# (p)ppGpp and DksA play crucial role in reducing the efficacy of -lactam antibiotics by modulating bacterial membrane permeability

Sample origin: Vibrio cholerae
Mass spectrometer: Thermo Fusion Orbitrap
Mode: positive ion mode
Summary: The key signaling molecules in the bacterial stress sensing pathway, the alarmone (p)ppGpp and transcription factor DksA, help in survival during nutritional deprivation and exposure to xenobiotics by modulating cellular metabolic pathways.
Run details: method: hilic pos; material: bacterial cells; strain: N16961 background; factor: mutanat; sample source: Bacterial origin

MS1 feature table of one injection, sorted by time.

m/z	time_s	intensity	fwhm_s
328.834	268	5.3e3	12
134.064	268	5.1e3	30
218.154	268	4.9e3	57
511.194	268	4.8e3	55
574.611	268	4.8e3	16
180.102	270	2.2e4	23
231.134	270	1.4e4	9
292.858	270	1.2e4	16
391.284	270	1.2e4	209
306.049	270	1.1e4	11
454.699	270	9.4e3	21
315.239	270	8.5e3	9
480.281	270	8.4e3	140
348.819	270	8.2e3	18
525.281	270	7.2e3	55
409.272	270	7.0e3	146
514.655	270	6.1e3	7
664.518	270	5.9e3	18
532.626	270	5.5e3	12
372.319	270	5.3e3	21
523.173	270	5.3e3	14
482.405	270	4.6e3	20
437.642	272	1.2e4	51
226.159	272	4.7e3	11
234.178	274	3.1e4	361
333.300	274	2.8e4	354
452.322	274	8.1e3	140
299.054	274	4.9e3	76
159.113	274	4.8e3	57
618.444	275	1.2e4	23
571.531	275	7.4e3	44
244.079	275	6.5e3	18
309.247	275	5.5e3	154
100.076	275	5.4e3	87
153.127	275	4.8e3	18
454.605	277	1.3e4	112
758.222	277	1.1e4	149
333.986	277	1.0e4	20
222.097	277	8.9e3	21
109.076	277	8.1e3	229
219.134	277	7.5e3	20
690.380	277	5.8e3	21
131.082	277	4.6e3	23
116.891	279	1.7e4	130
536.165	279	1.6e4	294
315.018	279	1.6e4	16
241.998	279	1.3e4	28
204.087	279	1.1e4	23
634.419	279	1.0e4	16
276.253	279	8.3e3	131
324.711	279	7.9e3	117
569.533	279	6.6e3	21
553.369	279	6.3e3	57
315.931	279	6.0e3	12
123.092	279	5.9e3	18
710.348	279	5.6e3	14
760.220	279	5.1e3	43
467.168	279	4.7e3	12
277.062	281	3.6e4	16
260.053	281	2.6e4	23
247.217	281	2.2e4	11
560.486	281	1.7e4	25
558.489	281	1.3e4	27
562.483	281	1.2e4	23
692.377	281	1.1e4	14
708.351	281	8.6e3	32
526.541	281	8.5e3	50
696.372	281	8.3e3	20
87.100	281	7.6e3	37
564.481	281	7.2e3	16
299.044	281	7.1e3	12
585.508	281	7.0e3	14
976.128	281	7.0e3	9
632.421	281	6.8e3	16
701.410	281	6.8e3	112
638.413	281	6.7e3	11
388.950	281	6.5e3	12
622.439	281	6.4e3	25
416.616	281	5.5e3	7
908.385	281	5.4e3	12
259.165	282	2.2e4	16
243.060	282	1.7e4	21
636.416	282	1.1e4	18
694.374	282	9.8e3	25
124.087	282	8.3e3	161
407.918	282	8.2e3	23
103.054	282	7.9e3	27
716.523	282	5.8e3	48
133.086	282	5.1e3	14
136.112	284	5.7e4	11
208.014	284	1.5e4	27
466.585	284	1.3e4	60
359.984	284	6.7e3	94
600.473	284	6.5e3	12
289.237	284	6.3e3	131
678.400	284	5.8e3	21
192.040	284	5.7e3	23
540.517	284	5.1e3	12
346.223	284	4.7e3	11
188.071	286	3.2e4	19
159.092	286	2.6e4	23
285.083	286	2.2e4	11
305.269	286	2.0e4	303
323.039	286	1.9e4	11
153.041	286	1.2e4	12
225.196	286	9.2e3	83
137.065	286	8.1e3	71
360.995	286	8.0e3	7
362.974	286	5.0e3	76
205.097	288	6.0e4	25
162.076	288	1.9e4	11
116.053	288	1.1e4	91
284.295	288	6.8e3	87
144.066	288	6.2e3	9
338.342	288	4.9e3	18
215.125	289	8.2e3	66
157.076	289	7.2e3	21
691.510	289	6.8e3	41
156.052	289	6.8e3	14
151.097	289	5.2e3	57
449.349	289	5.1e3	16
263.249	289	4.6e3	9
547.847	291	1.4e4	18
619.782	291	1.4e4	19
567.191	291	1.2e4	14
773.858	291	1.1e4	35
460.962	291	1.0e4	18
307.084	291	9.8e3	14
617.785	291	9.8e3	16
679.738	291	9.5e3	18
695.712	291	9.0e3	16
677.741	291	8.1e3	18
150.006	291	7.8e3	67
779.849	291	7.6e3	80
769.645	291	6.7e3	18
264.253	291	6.5e3	39
227.086	291	5.5e3	14
360.011	293	4.5e4	19
543.853	293	2.6e4	16
380.014	293	2.5e4	16
297.058	293	2.4e4	168
605.147	293	2.2e4	16
527.879	293	1.9e4	19
285.096	293	1.8e4	16
775.855	293	1.1e4	50
469.920	293	1.1e4	25
603.808	293	1.0e4	19
175.002	293	9.8e3	43
471.917	293	8.5e3	18
679.079	293	8.4e3	12
320.039	293	8.1e3	16
758.920	293	7.2e3	16
753.671	293	7.1e3	14
782.808	293	6.1e3	32
153.054	293	5.5e3	12
511.905	293	5.0e3	11
697.710	293	4.8e3	12
269.211	293	4.8e3	25
395.988	295	5.4e4	19
435.941	295	2.1e4	19
529.876	295	2.1e4	18
690.507	295	1.4e4	44
417.969	295	1.4e4	16
398.169	295	1.4e4	14
282.083	295	1.2e4	16
244.111	295	1.2e4	16
693.715	295	1.0e4	18
297.181	295	9.3e3	16
601.811	295	8.9e3	18
515.993	295	8.7e3	7
423.007	295	8.6e3	16
436.125	295	8.5e3	14
753.012	295	7.9e3	12
688.491	295	7.4e3	35
531.873	295	7.3e3	16
272.099	295	7.0e3	12
288.094	295	6.8e3	14
182.118	295	6.6e3	34
827.603	295	5.2e3	12
292.858	295	5.0e3	18
513.902	295	5.0e3	14
433.943	297	3.8e4	19
545.850	297	2.6e4	18
194.946	297	2.5e4	12
323.052	297	1.8e4	14
344.037	297	1.4e4	16
621.780	297	1.1e4	16
382.011	297	1.1e4	16
300.094	297	9.9e3	12
453.946	297	8.0e3	14
751.674	297	7.9e3	14
283.091	297	7.8e3	16
605.806	297	7.8e3	14
754.926	297	7.8e3	39
792.790	297	7.7e3	32
643.103	297	7.6e3	12
270.876	297	7.6e3	9
178.972	297	7.4e3	7
509.874	297	7.3e3	16
507.876	297	6.7e3	16
